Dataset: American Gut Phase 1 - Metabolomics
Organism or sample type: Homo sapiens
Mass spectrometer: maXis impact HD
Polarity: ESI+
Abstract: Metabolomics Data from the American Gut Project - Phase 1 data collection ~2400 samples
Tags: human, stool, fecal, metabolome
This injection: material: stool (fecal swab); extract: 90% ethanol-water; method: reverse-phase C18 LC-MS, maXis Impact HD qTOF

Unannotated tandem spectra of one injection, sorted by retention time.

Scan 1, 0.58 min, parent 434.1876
Product m/z: 434.1909; 169.0974; 155.0239; 201.0673; 328.1389; 233.0119; 392.1794; 416.1834; 323.1534; 257.2026; 140.0690; 225.1840; 266.0964; 390.9781; 215.0813; 248.9517; 314.0915; 368.2023; 172.0094; 236.0565; 297.2072; 392.1547
Relative intensity: 100; 10; 5; 5; 5; 5; 4; 4; 4; 4; 3; 3; 3; 3; 3; 3; 3; 3; 3; 3; 3; 3

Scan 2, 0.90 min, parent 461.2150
Product m/z: 242.0990; 243.1049; 172.0989; 341.1734; 328.8080; 157.0650; 248.0507; 244.1068; 255.9629; 240.0987; 395.1679; 427.1663; 344.1779; 239.9630; 459.0971; 225.0466; 307.8976; 368.9603; 320.0922; 204.0165
Relative intensity: 100; 17; 12; 11; 11; 9; 9; 9; 9; 8; 8; 8; 8; 7; 7; 7; 7; 7; 6; 6

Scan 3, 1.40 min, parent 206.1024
Product m/z: 188.0688; 146.0623; 189.0740; 144.0787; 181.9487; 170.0568; 132.0812; 118.0622; 163.9368; 118.0476; 188.0394; 143.0078; 200.9872; 143.0709; 115.0540; 145.9234; 159.0961; 145.0862
Relative intensity: 100; 25; 21; 15; 13; 11; 10; 8; 7; 7; 7; 6; 5; 5; 4; 4; 4; 4

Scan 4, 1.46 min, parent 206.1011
Product m/z: 188.0695; 146.0611; 118.0639; 189.0703; 144.0819; 159.0927; 132.0786
Relative intensity: 100; 20; 17; 12; 10; 9; 8

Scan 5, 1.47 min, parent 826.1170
Product m/z: 622.0269; 188.0727; 623.0224; 373.9687; 621.9812; 205.0991; 621.9254; 203.0181; 256.9633; 802.9532; 488.9817; 540.0069; 309.9538; 474.7249; 542.9196; 628.1913; 455.3336; 472.7608; 621.7625; 799.6913; 206.0941; 206.9733
Relative intensity: 100; 17; 15; 9; 9; 9; 7; 6; 6; 6; 5; 5; 5; 5; 5; 5; 5; 5; 5; 5; 4; 4

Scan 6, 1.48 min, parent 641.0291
Product m/z: 589.1174; 602.0078; 353.0264; 390.8829; 410.9835; 613.9796; 342.8554; 320.9822; 517.9941; 299.9130; 303.1256
Relative intensity: 100; 95; 87; 64; 62; 62; 59; 56; 54; 49; 44

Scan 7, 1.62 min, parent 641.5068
Product m/z: 560.9620; 270.9781; 232.0658; 325.9007; 511.9175; 506.1107; 346.9285; 604.0381; 398.8325; 413.9757; 268.0763; 602.0101; 542.0093; 310.1085; 477.9999; 259.8266; 339.2318; 351.9531; 456.9230; 392.9758
Relative intensity: 100; 88; 68; 60; 60; 58; 54; 54; 50; 46; 44; 40; 38; 36; 36; 34; 34; 34; 34; 32

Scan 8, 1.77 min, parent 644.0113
Product m/z: 644.0061; 641.0071; 602.0250; 318.1949; 286.9505; 601.9440; 290.9265; 583.0079; 453.0213; 137.0069; 152.9757; 525.9465; 539.9815; 223.0666; 522.0029; 395.9626; 398.8805; 423.0778; 294.0076; 343.9158; 254.9270; 436.9576
Relative intensity: 100; 14; 12; 5; 4; 4; 4; 4; 3; 3; 3; 3; 3; 3; 3; 3; 3; 3; 3; 3; 3; 2

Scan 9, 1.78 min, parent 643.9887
Product m/z: 602.0168; 640.9946; 310.9019; 151.9449; 642.0125; 604.0146; 566.9167; 541.2269; 373.3131; 324.0318; 541.9971; 393.9707; 329.9436; 358.0924; 408.0934; 455.9836; 565.1888; 458.9944; 598.7357; 384.0224
Relative intensity: 100; 71; 42; 39; 39; 37; 34; 32; 30; 27; 26; 24; 22; 22; 22; 21; 19; 18; 18; 16

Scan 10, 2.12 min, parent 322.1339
Product m/z: 320.1414; 322.1301; 158.0838; 215.0703; 171.1405; 274.0606; 231.9437; 277.1091; 187.1077; 269.1351; 248.0008; 300.0379; 135.0385; 212.0682; 245.0815; 262.1386; 278.1378; 192.9238; 275.0673; 154.1202; 231.1596; 254.1447
Relative intensity: 100; 24; 10; 10; 8; 8; 8; 8; 7; 7; 7; 7; 6; 6; 6; 6; 6; 6; 6; 6; 6; 6

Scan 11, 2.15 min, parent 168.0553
Product m/z: 168.0547; 79.0532; 148.0563; 139.0756; 144.9971; 137.0221; 155.0482; 159.0889; 125.9880; 126.0421; 149.9669; 146.0462; 143.9954; 142.9835
Relative intensity: 100; 12; 11; 11; 11; 11; 10; 10; 9; 9; 9; 8; 5; 5

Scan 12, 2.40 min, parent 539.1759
Product m/z: 539.1744; 537.1744; 398.1453; 225.1162; 447.7638; 234.1452; 120.0813; 450.0040; 459.2274; 189.0419; 270.1024; 316.9058; 339.9861; 530.8570; 169.1341; 419.2255; 459.3393; 537.2584; 333.0818; 372.1223; 442.0587; 266.1201
Relative intensity: 100; 12; 10; 8; 8; 7; 7; 7; 7; 7; 7; 6; 6; 6; 5; 5; 5; 5; 5; 5; 5; 5

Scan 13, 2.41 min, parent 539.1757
Product m/z: 539.1741; 419.2204; 243.0834; 269.1674; 390.2356; 259.9904; 406.1999; 362.1521; 267.0793; 331.1473; 537.2533; 278.0166; 309.1328; 521.2133; 172.0890; 410.1162; 425.0489; 441.0161; 526.2919; 149.0927; 537.1436; 117.0095
Relative intensity: 100; 20; 10; 9; 9; 8; 8; 7; 7; 7; 7; 6; 6; 6; 6; 6; 6; 6; 6; 5; 5; 5

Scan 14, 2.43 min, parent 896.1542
Product m/z: 275.1404; 622.0161; 623.0309; 276.1404; 530.9831; 155.0821; 540.0148; 723.2208; 664.9084; 185.1223; 230.9281; 303.1430; 525.1746; 800.8203; 791.6506; 288.9505; 307.0765; 331.9528; 309.9532; 480.0747; 668.9174; 223.0027
Relative intensity: 100; 27; 19; 12; 12; 10; 10; 10; 10; 9; 9; 9; 9; 9; 9; 8; 8; 8; 8; 7; 7; 7

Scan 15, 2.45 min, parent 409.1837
Product m/z: 409.1825; 407.1891; 365.9565; 310.1951; 354.9352; 221.0509; 238.1088; 372.2511; 386.0057; 277.1680; 226.0348; 324.1238; 347.0541; 370.9510; 137.1063; 165.0695; 239.1313; 238.0696; 220.1398; 306.1796; 324.9499; 389.2780
Relative intensity: 100; 19; 6; 5; 5; 5; 5; 5; 4; 4; 4; 4; 4; 4; 4; 4; 3; 3; 3; 3; 3; 3

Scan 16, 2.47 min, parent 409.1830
Product m/z: 409.1835; 407.1869; 349.1815; 103.1188; 112.0784; 157.0155; 147.0801; 407.2378; 289.9502; 205.0699; 384.9823; 241.1106; 350.1825; 211.0666; 286.8471; 355.0746; 221.0964; 305.1582; 364.2540; 140.0687; 223.0908; 344.0752
Relative intensity: 100; 35; 6; 3; 2; 2; 2; 2; 2; 2; 2; 2; 2; 2; 2; 2; 2; 2; 2; 2; 2; 2

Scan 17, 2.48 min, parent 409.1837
Product m/z: 407.1892; 409.1842; 349.1808
Relative intensity: 100; 29; 13

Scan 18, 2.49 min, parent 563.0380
Product m/z: 293.0143; 481.2559; 294.0161; 295.0129; 312.0276; 311.0207; 445.1351; 339.1548; 261.0131; 482.2631; 270.1562; 232.1260; 348.1765; 137.0775; 388.1878; 277.0604; 336.0916; 424.0690
Relative intensity: 100; 23; 16; 15; 9; 6; 6; 5; 5; 5; 5; 5; 5; 5; 5; 4; 4; 4

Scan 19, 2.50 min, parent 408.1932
Product m/z: 408.1920; 349.1839; 350.1879; 383.9858; 269.0688; 363.0143; 335.1729; 248.1157
Relative intensity: 100; 62; 8; 5; 3; 3; 3; 2

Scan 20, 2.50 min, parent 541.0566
Product m/z: 271.0300; 156.0105; 157.0149; 272.0339; 273.0310; 539.2738; 475.0276; 257.0472; 283.0304; 328.1128; 381.4673; 310.1553; 515.0308; 133.0823; 342.2156; 92.0464; 271.0895; 346.9909; 271.1877; 438.2109; 199.1135; 258.0962
Relative intensity: 100; 67; 17; 17; 17; 11; 7; 6; 6; 6; 6; 6; 6; 6; 6; 5; 5; 5; 5; 5; 5; 5

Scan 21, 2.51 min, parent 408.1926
Product m/z: 408.1902; 349.1843; 350.1863; 390.0657; 390.1691; 140.0687; 341.2397; 377.2740; 123.0835; 406.1800; 257.1268; 101.0587; 383.9804; 157.1334; 107.0498; 406.0407
Relative intensity: 100; 79; 16; 6; 6; 4; 4; 4; 4; 4; 4; 4; 4; 4; 3; 3

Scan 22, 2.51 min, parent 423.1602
Product m/z: 421.1657; 423.1623; 363.1665; 163.0905; 207.0604; 277.0992; 349.2213; 299.1018; 357.0542; 285.1400; 409.3147; 359.0859; 169.0182; 216.9691; 379.0910; 159.0125; 256.0660; 306.1697; 195.0513; 365.1216; 381.0361; 235.1298
Relative intensity: 100; 59; 10; 9; 9; 9; 8; 7; 7; 6; 6; 6; 6; 6; 6; 6; 5; 5; 5; 5; 5; 5

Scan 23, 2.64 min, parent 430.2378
Product m/z: 415.2539; 89.0586; 133.0887; 103.0370; 177.1131; 178.1148; 416.2736; 310.9765; 214.0729; 221.1368; 266.0557; 415.1819; 402.1575; 216.0993; 260.0869; 361.6531; 140.0716; 167.1067; 263.1450; 261.1568; 405.9424; 103.0745
Relative intensity: 100; 53; 46; 44; 36; 13; 11; 11; 11; 10; 10; 9; 9; 9; 8; 8; 8; 8; 8; 7; 7; 7

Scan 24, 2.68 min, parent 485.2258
Product m/z: 482.2654; 483.2678; 423.2272; 424.2314; 467.2189; 295.1556
Relative intensity: 100; 30; 16; 8; 8; 5

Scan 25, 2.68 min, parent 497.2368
Product m/z: 497.2372; 267.1136; 192.1319; 193.0897; 403.8247; 216.1573; 397.2120; 462.5202; 495.2488; 259.0623; 188.1780; 450.9814; 259.1255; 299.0858; 231.0451; 249.0372; 207.0905; 231.9064; 299.1388; 206.9385; 306.1099; 411.4796
Relative intensity: 100; 9; 6; 5; 5; 5; 5; 5; 5; 5; 5; 5; 4; 4; 4; 4; 4; 4; 4; 4; 4; 4

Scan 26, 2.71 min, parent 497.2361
Product m/z: 495.2409; 497.2363; 437.2344
Relative intensity: 100; 81; 12

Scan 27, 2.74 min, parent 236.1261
Product m/z: 236.1275; 216.0937; 190.1637; 162.0579; 99.8954; 211.0527; 119.0514; 111.0486; 172.9520; 174.0094; 178.0908; 219.1417; 214.9542; 217.0891; 179.0685
Relative intensity: 100; 14; 12; 11; 10; 9; 8; 7; 7; 7; 7; 7; 6; 6; 5

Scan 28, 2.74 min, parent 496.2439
Product m/z: 496.2462; 437.2380; 438.2376; 156.0152; 434.7458; 163.1103; 175.0975; 285.0232; 493.2816; 494.0954; 229.1876; 247.1086; 356.1192; 432.1475
Relative intensity: 100; 79; 21; 7; 5; 5; 4; 4; 4; 4; 3; 3; 3; 3

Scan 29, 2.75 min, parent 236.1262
Product m/z: 236.1275; 213.9244; 117.0688; 153.0503; 109.0666; 209.1360; 95.0448; 182.0357; 198.0901
Relative intensity: 100; 13; 11; 9; 8; 8; 8; 7; 6

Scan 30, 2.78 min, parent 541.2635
Product m/z: 541.2626; 539.2705; 287.0565; 156.0065; 305.2447; 187.1120; 407.0154; 133.0823; 370.1716; 479.0693; 255.0913; 276.9594; 365.0968; 401.9774; 431.1151; 141.0985; 177.0792; 289.0862; 429.1492; 376.1083; 334.9822; 469.3536
Relative intensity: 100; 9; 2; 2; 2; 2; 2; 2; 2; 2; 2; 2; 2; 2; 2; 1; 1; 1; 1; 1; 1; 1

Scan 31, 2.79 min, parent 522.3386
Product m/z: 503.3065; 520.3332; 133.0858; 89.0595; 504.3100; 177.1122; 522.3359; 221.1387; 505.3144
Relative intensity: 100; 95; 50; 48; 23; 22; 7; 7; 5

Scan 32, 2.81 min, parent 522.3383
Product m/z: 503.3059; 520.3326; 89.0592; 133.0858; 504.3113; 177.1116; 221.1374; 505.3129; 265.1629; 134.0896; 87.0440
Relative intensity: 100; 91; 46; 43; 22; 21; 7; 6; 5; 5; 4

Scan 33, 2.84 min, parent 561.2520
Product m/z: 561.2437; 502.1868; 546.2020; 544.9882; 381.0926; 559.3064; 284.0738; 558.2858; 103.0398; 437.9292; 444.3146; 383.2064; 403.1302; 478.2254; 440.7587; 550.6813; 114.0540; 199.0041; 239.0932; 239.8050; 308.9936; 533.7328
Relative intensity: 100; 11; 11; 11; 10; 10; 9; 9; 9; 9; 9; 9; 9; 8; 8; 8; 7; 7; 7; 7; 7; 7

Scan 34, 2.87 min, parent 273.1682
Product m/z: 273.1664; 133.0843; 237.1296; 164.8542; 225.1599; 130.0713; 243.0326; 89.0575; 225.9528; 227.0470; 177.1132; 239.1185; 116.0728; 239.7498
Relative intensity: 100; 18; 8; 7; 7; 7; 7; 5; 5; 5; 5; 5; 4; 4

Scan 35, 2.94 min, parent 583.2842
Product m/z: 525.2881; 529.0375; 159.1133; 470.1566; 540.2366; 217.0994; 116.0701; 331.1706; 330.1042; 558.0214; 372.2328; 498.1457; 523.9244; 580.2710; 132.0780; 133.0835; 192.0924; 219.1343; 445.3500; 463.1436; 159.0897; 199.1150
Relative intensity: 100; 51; 50; 45; 45; 41; 40; 38; 36; 35; 34; 32; 32; 32; 31; 31; 31; 31; 31; 31; 30; 30

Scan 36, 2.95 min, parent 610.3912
Product m/z: 608.3849; 591.3583; 133.0858; 89.0595; 177.1129; 592.3616; 610.3908
Relative intensity: 100; 45; 33; 32; 14; 11; 6

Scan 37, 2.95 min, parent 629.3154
Product m/z: 629.3142; 626.3112; 627.2742; 315.1595; 510.8320; 422.7203; 289.9482; 223.1431; 242.1215; 445.1264; 150.0228; 179.0024; 275.1406; 531.5255; 313.1542; 458.2085; 280.1201; 518.1236; 626.2265; 211.1312; 366.1196; 420.0725
Relative intensity: 100; 2; 2; 2; 1; 1; 1; 1; 1; 1; 1; 1; 1; 1; 1; 1; 1; 1; 1; 1; 1; 1

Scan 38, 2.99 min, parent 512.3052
Product m/z: 414.3365; 415.3410; 396.3267; 512.3070; 397.3321
Relative intensity: 100; 20; 18; 16; 7

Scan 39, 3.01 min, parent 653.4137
Product m/z: 89.0594; 133.0855; 653.4130; 635.3847; 177.1132; 636.3893; 87.0418; 221.1356; 134.0876; 635.3269; 397.2368; 637.3846; 131.0708; 90.0658; 175.0976; 399.2441; 308.1786; 117.0937
Relative intensity: 100; 91; 84; 81; 33; 26; 9; 8; 7; 7; 6; 6; 5; 4; 4; 4; 4; 4

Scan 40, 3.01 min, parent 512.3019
Product m/z: 414.3373; 415.3401; 512.3083; 396.3317; 432.3562; 414.2693; 333.1622; 416.3419; 412.3181; 454.2208
Relative intensity: 100; 26; 20; 13; 6; 6; 4; 4; 4; 4

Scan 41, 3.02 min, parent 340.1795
Product m/z: 340.1799; 89.0584; 338.1747; 337.6745; 133.0847; 181.0329; 330.9262; 325.3396; 121.0088; 134.0907; 264.0928; 280.9388; 122.0613; 338.6751; 329.6823; 148.0530; 171.1356; 180.0937; 214.0262; 288.1431; 252.0810; 334.0806
Relative intensity: 100; 6; 3; 2; 2; 2; 2; 1; 1; 1; 1; 1; 1; 1; 1; 1; 1; 1; 1; 1; 1; 1

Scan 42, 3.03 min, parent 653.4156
Product m/z: 653.4142; 635.3846; 133.0858; 89.0594; 177.1129; 636.3893; 221.1368; 637.3896; 87.0462; 134.0876; 90.0619; 397.2422
Relative intensity: 100; 83; 81; 59; 31; 28; 12; 11; 6; 5; 4; 4

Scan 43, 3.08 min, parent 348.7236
Product m/z: 89.0596; 133.0857; 177.1125; 221.1412; 199.1245; 90.0636; 87.0466; 144.0746; 102.0670; 210.1162; 340.2150; 265.1624; 80.0551; 243.1516; 124.0779; 340.7141; 168.1060; 347.1660; 131.0721; 284.1846; 155.0963; 180.1007
Relative intensity: 100; 93; 56; 22; 17; 12; 12; 9; 9; 8; 8; 8; 8; 8; 7; 7; 7; 7; 7; 7; 6; 5

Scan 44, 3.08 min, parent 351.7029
Product m/z: 89.0597; 133.0876; 166.0906; 144.0766; 177.1135; 188.1055; 210.1145; 122.0651; 90.0653; 134.0865; 178.1134; 205.0847; 336.3022; 173.0724; 226.0662; 331.1311; 349.1883; 107.0682; 217.0967; 244.1582; 261.1218; 263.1294
Relative intensity: 100; 79; 51; 49; 34; 32; 13; 11; 10; 7; 7; 7; 6; 6; 6; 6; 5; 5; 5; 5; 5; 5

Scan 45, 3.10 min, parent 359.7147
Product m/z: 89.0596; 351.2014; 188.1034; 144.0768; 166.0909; 133.0856; 210.1154; 177.1127; 232.1306; 340.7275; 277.1051; 194.1100; 161.0625; 205.0965; 296.6982; 221.1424; 165.0947; 91.0799; 271.1352; 199.1258; 337.1713; 144.0434
Relative intensity: 100; 80; 76; 61; 58; 45; 44; 34; 14; 12; 11; 10; 8; 8; 8; 7; 7; 7; 7; 7; 7; 6

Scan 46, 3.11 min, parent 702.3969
Product m/z: 702.3979; 700.4559; 700.2316; 217.0536; 580.6030; 700.4075; 393.6904; 681.2233; 697.9452; 205.0507; 575.0048; 699.3958; 613.3446; 656.3289
Relative intensity: 100; 3; 2; 2; 2; 2; 2; 2; 2; 1; 1; 1; 1; 1

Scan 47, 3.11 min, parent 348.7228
Product m/z: 133.0846; 89.0608; 180.1011; 124.0775; 199.1262; 87.0462; 303.1721; 103.0401; 155.1010; 177.1161; 105.0566; 214.0908; 265.1686; 287.1179; 332.1683; 121.0847; 247.1400; 117.0773; 347.1746; 103.0783; 205.1276; 263.1625
Relative intensity: 100; 53; 46; 32; 22; 21; 20; 16; 13; 12; 12; 12; 10; 10; 10; 9; 9; 9; 9; 8; 8; 8

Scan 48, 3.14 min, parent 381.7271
Product m/z: 89.0601; 133.0855; 188.1036; 144.0782; 166.0887; 373.2164; 177.1109; 210.1157; 232.1333; 373.7157; 254.1473; 221.1370; 276.1688; 337.1745; 217.1021; 155.0995; 255.1326; 205.1687; 243.1453; 87.0421; 220.1283; 241.1018
Relative intensity: 100; 96; 72; 67; 66; 62; 56; 52; 32; 22; 22; 17; 16; 15; 14; 11; 11; 10; 10; 9; 9; 9

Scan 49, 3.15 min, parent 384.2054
Product m/z: 384.2078; 166.0916; 144.0776; 89.0610; 133.0825; 381.6992; 373.7200; 373.2112; 188.1044; 177.1107; 189.1102; 382.1815; 95.0880; 175.0911; 258.1048; 199.0995; 241.1328; 373.3040; 90.0619; 138.0314; 214.0559; 210.1767
Relative intensity: 100; 8; 7; 6; 4; 3; 3; 3; 2; 2; 2; 2; 2; 1; 1; 1; 1; 1; 1; 1; 1; 1

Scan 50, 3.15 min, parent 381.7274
Product m/z: 89.0588; 133.0875; 166.0900; 188.1040; 373.2162; 177.1114; 210.1174; 373.7176; 178.1151; 221.1392; 362.7309; 134.0862; 283.1853; 254.1517; 144.0782; 174.0766; 271.1288; 362.2267; 309.1878; 363.1834; 185.0687; 176.1106
Relative intensity: 100; 51; 49; 46; 44; 32; 26; 12; 10; 9; 9; 8; 8; 8; 7; 7; 7; 7; 6; 6; 5; 5

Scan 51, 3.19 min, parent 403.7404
Product m/z: 89.0595; 133.0854; 395.2271; 210.1171; 177.1132; 188.1048; 395.7266; 166.0908; 232.1272; 283.1763; 144.0754; 254.1465; 221.1389; 384.7441; 384.2351; 195.0343; 396.2313; 175.0974; 233.0715; 107.0722; 239.1425; 161.0664
Relative intensity: 100; 68; 56; 43; 39; 37; 32; 31; 21; 17; 17; 16; 15; 13; 13; 12; 12; 10; 10; 9; 8; 8

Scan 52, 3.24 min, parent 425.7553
Product m/z: 89.0593; 133.0853; 232.1319; 417.2404; 166.0895; 144.0783; 177.1158; 210.1177; 188.0976; 406.7513; 221.1400; 417.7446; 207.0534; 254.1413; 155.1020; 277.0966; 199.1279; 226.1506; 87.0455; 395.2197; 111.0694; 406.2417
Relative intensity: 100; 89; 54; 49; 37; 35; 34; 31; 26; 21; 20; 16; 11; 11; 9; 9; 9; 8; 7; 7; 7; 7

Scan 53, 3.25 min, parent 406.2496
Product m/z: 133.0855; 89.0593; 177.1131; 155.0999; 124.0792; 221.1411; 199.1257; 102.0666; 146.0936; 80.0538; 178.1161; 265.1650; 193.0496; 142.0927; 111.0718; 90.0623
Relative intensity: 100; 96; 49; 36; 27; 15; 14; 12; 12; 9; 6; 6; 6; 5; 5; 4

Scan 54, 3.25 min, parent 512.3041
Product m/z: 414.3373; 415.3382; 512.3002; 416.3392
Relative intensity: 100; 26; 19; 6

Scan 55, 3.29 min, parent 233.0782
Product m/z: 233.0801; 186.1868; 214.1763; 120.0656; 204.9334; 88.0774; 123.1188; 131.0493; 142.9798; 162.9682; 171.0333; 221.0817; 216.1007; 187.1873; 131.1028; 175.0163
Relative intensity: 100; 28; 17; 12; 11; 11; 7; 6; 6; 6; 6; 6; 6; 5; 5; 4

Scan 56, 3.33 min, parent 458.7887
Product m/z: 89.0597; 133.0871; 177.1127; 457.2344; 221.1386; 166.0934; 144.0777; 188.1032; 155.1002; 243.1507; 199.1254; 134.0915; 80.0545; 178.1100; 283.1786; 232.1308; 239.1479; 397.2510; 309.1850; 146.0952; 102.0682; 457.2839
Relative intensity: 100; 76; 59; 49; 26; 21; 20; 18; 17; 16; 14; 10; 9; 9; 8; 8; 7; 7; 6; 5; 5; 5

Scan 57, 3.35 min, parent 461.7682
Product m/z: 89.0595; 133.0854; 177.1131; 188.1028; 166.0917; 210.1162; 80.0531; 221.1373; 276.1555; 298.1698; 164.1032; 144.0820; 265.1647; 254.1422; 146.0910; 155.0997; 339.2766; 353.2213; 134.0904; 397.2401
Relative intensity: 100; 76; 44; 39; 33; 13; 11; 10; 8; 7; 6; 6; 6; 5; 5; 5; 5; 5; 4; 4

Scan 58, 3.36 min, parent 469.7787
Product m/z: 133.0878; 89.0585; 166.0910; 177.1110; 461.2678; 461.7716; 232.1279; 144.0761; 188.1006; 254.1429; 124.0795; 221.1388; 450.7738; 122.0648; 210.1164; 467.1535; 276.1469; 199.1240; 461.0431; 462.2691; 306.1644; 219.1244
Relative intensity: 100; 59; 57; 55; 41; 30; 25; 22; 22; 20; 16; 15; 15; 13; 12; 11; 10; 10; 9; 9; 9; 9

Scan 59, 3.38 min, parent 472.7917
Product m/z: 89.0595; 133.0853; 177.1134; 155.0992; 221.1398; 199.1274; 80.0555; 124.0814; 146.0952; 131.0701; 164.1047; 134.0887; 175.0968; 166.0872; 102.0677; 243.1549; 168.1099; 87.0467; 461.7731; 208.1340; 178.1130; 265.1711
Relative intensity: 100; 82; 60; 27; 26; 23; 20; 13; 11; 10; 10; 9; 8; 8; 8; 7; 6; 6; 6; 5; 5; 5

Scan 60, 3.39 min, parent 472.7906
Product m/z: 133.0858; 177.1125; 89.0590; 199.1273; 80.0527; 221.1401; 124.0813; 155.0997; 265.1642; 146.0951; 131.0728; 134.0877; 178.1178; 102.0678; 164.1082; 309.1913; 168.1044; 117.0891; 149.0243; 87.0418; 173.0816; 243.1480
Relative intensity: 100; 81; 74; 20; 18; 15; 14; 13; 11; 11; 9; 8; 8; 8; 7; 6; 6; 5; 5; 5; 5; 5

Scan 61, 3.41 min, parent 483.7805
Product m/z: 89.0594; 133.0857; 177.1098; 221.1396; 144.0773; 188.1065; 210.1223; 153.0817; 102.0671; 481.2397; 87.0428; 124.0803; 131.0792; 472.7885; 155.0960; 265.1722; 309.1885; 276.1493; 221.2235; 254.1559; 107.0726; 122.0640
Relative intensity: 100; 65; 48; 30; 29; 15; 14; 10; 10; 10; 10; 9; 8; 7; 7; 7; 7; 7; 6; 6; 6; 6

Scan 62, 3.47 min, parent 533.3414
Product m/z: 133.0854; 89.0596; 177.1118; 527.3033; 524.8315; 193.0533; 221.1396; 144.0766; 254.1440; 516.2658; 525.8309; 188.1033; 414.3393; 232.1248; 166.0906; 298.1672; 199.1291; 527.8140; 276.1542; 525.3403; 531.2955; 247.0547
Relative intensity: 100; 99; 78; 58; 37; 31; 30; 24; 24; 23; 22; 19; 17; 17; 16; 16; 15; 15; 13; 13; 11; 9

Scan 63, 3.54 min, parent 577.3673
Product m/z: 133.0851; 89.0592; 571.3318; 577.3667; 177.1127; 571.8299; 166.0923; 568.8481; 193.0470; 144.0787; 254.1423; 221.1393; 188.1024; 276.1600; 210.1165; 572.3410; 569.3504; 90.0640; 575.8219; 232.1337; 131.0719; 569.8457
Relative intensity: 100; 100; 70; 52; 51; 39; 35; 31; 28; 26; 22; 21; 20; 20; 19; 19; 18; 18; 17; 17; 16; 15
